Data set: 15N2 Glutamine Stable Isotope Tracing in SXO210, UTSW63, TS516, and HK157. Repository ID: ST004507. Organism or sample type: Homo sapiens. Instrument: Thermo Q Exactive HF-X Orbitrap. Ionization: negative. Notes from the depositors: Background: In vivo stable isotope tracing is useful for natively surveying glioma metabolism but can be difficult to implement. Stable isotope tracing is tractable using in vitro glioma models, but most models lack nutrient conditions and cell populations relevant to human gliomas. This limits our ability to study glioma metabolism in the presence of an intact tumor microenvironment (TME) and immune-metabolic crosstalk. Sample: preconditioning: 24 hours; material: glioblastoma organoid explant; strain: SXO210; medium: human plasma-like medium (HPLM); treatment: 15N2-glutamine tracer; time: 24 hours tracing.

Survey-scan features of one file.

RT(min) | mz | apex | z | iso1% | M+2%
2.67 | 248.054 | 1.7e5 | - | - | -
2.67 | 262.034 | 1.4e5 | - | - | -
2.67 | 183.066 | 1.1e5 | - | - | -
2.67 | 259.118 | 8.9e4 | - | - | -
2.67 | 297.101 | 8.6e4 | - | - | -
2.67 | 198.905 | 7.4e4 | - | - | -
2.67 | 164.984 | 6.3e4 | - | - | -
2.68 | 83.025 | 5.2e5 | - | - | -
2.68 | 106.041 | 4.1e5 | - | - | -
2.68 | 165.015 | 1.4e5 | - | - | -
2.68 | 186.113 | 7.5e4 | - | - | -
2.68 | 72.009 | 6.7e4 | - | - | -
2.70 | 297.047 | 1.3e5 | - | - | -
2.70 | 255.237 | 1.2e5 | - | - | -
2.70 | 214.939 | 6.2e4 | - | - | -
2.70 | 269.103 | 6.0e4 | - | - | -
2.72 | 139.007 | 6.9e5 | - | - | -
2.72 | 198.954 | 3.0e5 | - | - | -
2.72 | 94.986 | 1.5e5 | - | - | -
2.72 | 204.904 | 1.4e5 | - | - | -
2.72 | 134.865 | 1.0e5 | - | - | -
2.72 | 259.921 | 8.7e4 | - | - | -
2.72 | 198.965 | 8.3e4 | - | - | -
2.72 | 156.944 | 7.7e4 | - | - | -
2.74 | 167.057 | 5.1e5 | - | - | -
2.74 | 184.984 | 5.0e5 | - | - | -
2.74 | 149.024 | 9.8e4 | - | - | -
2.74 | 302.928 | 9.4e4 | - | - | -
2.74 | 161.957 | 8.3e4 | - | - | -
2.74 | 744.555 | 8.3e4 | - | - | -
2.74 | 843.596 | 7.8e4 | - | - | -
2.74 | 229.062 | 6.4e4 | - | - | -
2.76 | 96.985 | 4.7e5 | - | - | -
2.76 | 139.975 | 1.9e5 | - | - | -
2.76 | 92.928 | 1.8e5 | - | - | -
2.76 | 336.898 | 1.1e5 | - | - | -
2.76 | 145.983 | 1.0e5 | - | - | -
2.76 | 135.029 | 6.3e4 | - | - | -
2.78 | 204.913 | 3.7e5 | - | - | -
2.78 | 160.949 | 2.3e5 | - | - | -
2.78 | 99.020 | 2.1e5 | - | - | -
2.78 | 179.989 | 1.6e5 | - | - | -
2.78 | 187.061 | 1.6e5 | - | - | -
2.78 | 186.933 | 1.3e5 | - | - | -
2.78 | 327.191 | 9.0e4 | - | - | -
2.78 | 206.960 | 8.6e4 | - | - | -
2.78 | 256.086 | 7.6e4 | - | - | -
2.78 | 309.153 | 6.9e4 | - | - | -
2.78 | 191.108 | 5.6e4 | - | - | -
2.80 | 134.973 | 5.9e5 | - | - | -
2.80 | 169.017 | 1.5e5 | - | - | -
2.80 | 183.012 | 1.2e5 | - | - | -
2.80 | 380.905 | 1.1e5 | - | - | -
2.80 | 699.497 | 9.5e4 | - | - | -
2.80 | 228.205 | 7.1e4 | - | - | -
2.82 | 299.026 | 6.6e5 | - | - | -
2.82 | 246.057 | 5.5e5 | - | - | -
2.82 | 165.015 | 1.5e5 | - | - | -
2.82 | 108.902 | 9.9e4 | - | - | -
2.82 | 151.903 | 9.8e4 | - | - | -
2.82 | 166.993 | 7.1e4 | - | - | -
2.82 | 167.053 | 6.9e4 | - | - | -
2.84 | 225.007 | 5.7e5 | - | - | -
2.84 | 225.248 | 2.6e5 | - | - | -
2.84 | 164.979 | 2.5e5 | - | - | -
2.84 | 144.975 | 2.0e5 | - | - | -
2.84 | 184.109 | 9.6e4 | - | - | -
2.84 | 247.137 | 6.9e4 | - | - | -
2.84 | 301.217 | 6.6e4 | - | - | -
2.84 | 244.997 | 5.7e4 | - | - | -
2.86 | 77.970 | 4.2e5 | - | - | -
2.86 | 194.906 | 3.0e5 | - | - | -
2.86 | 200.912 | 1.7e5 | - | - | -
2.86 | 75.962 | 1.2e5 | - | - | -
2.86 | 273.065 | 9.0e4 | - | - | -
2.86 | 673.481 | 8.6e4 | - | - | -
2.86 | 179.035 | 8.3e4 | - | - | -
2.88 | 74.962 | 1.5e5 | - | - | -
2.88 | 224.013 | 1.4e5 | - | - | -
2.88 | 299.259 | 1.2e5 | - | - | -
2.88 | 292.891 | 1.0e5 | - | - | -
2.88 | 752.560 | 9.3e4 | - | - | -
2.88 | 353.215 | 8.0e4 | - | - | -
2.88 | 299.201 | 7.2e4 | - | - | -
2.89 | 130.957 | 2.8e5 | - | - | -
2.89 | 156.955 | 1.6e5 | - | - | -
2.89 | 774.544 | 1.1e5 | - | - | -
2.89 | 165.016 | 1.0e5 | - | - | -
2.89 | 298.913 | 7.5e4 | - | - | -
2.89 | 186.113 | 7.0e4 | - | - | -
2.89 | 134.926 | 6.8e4 | - | - | -
2.91 | 187.001 | 2.0e5 | - | - | -
2.91 | 155.037 | 1.5e5 | - | - | -
2.91 | 447.064 | 1.3e5 | - | - | -
2.91 | 116.962 | 1.1e5 | - | - | -
2.91 | 167.037 | 1.0e5 | - | - | -
2.91 | 186.518 | 9.1e4 | - | - | -
2.91 | 310.877 | 6.0e4 | - | - | -
2.93 | 271.105 | 2.1e5 | - | - | -
2.93 | 166.094 | 1.1e5 | - | - | -
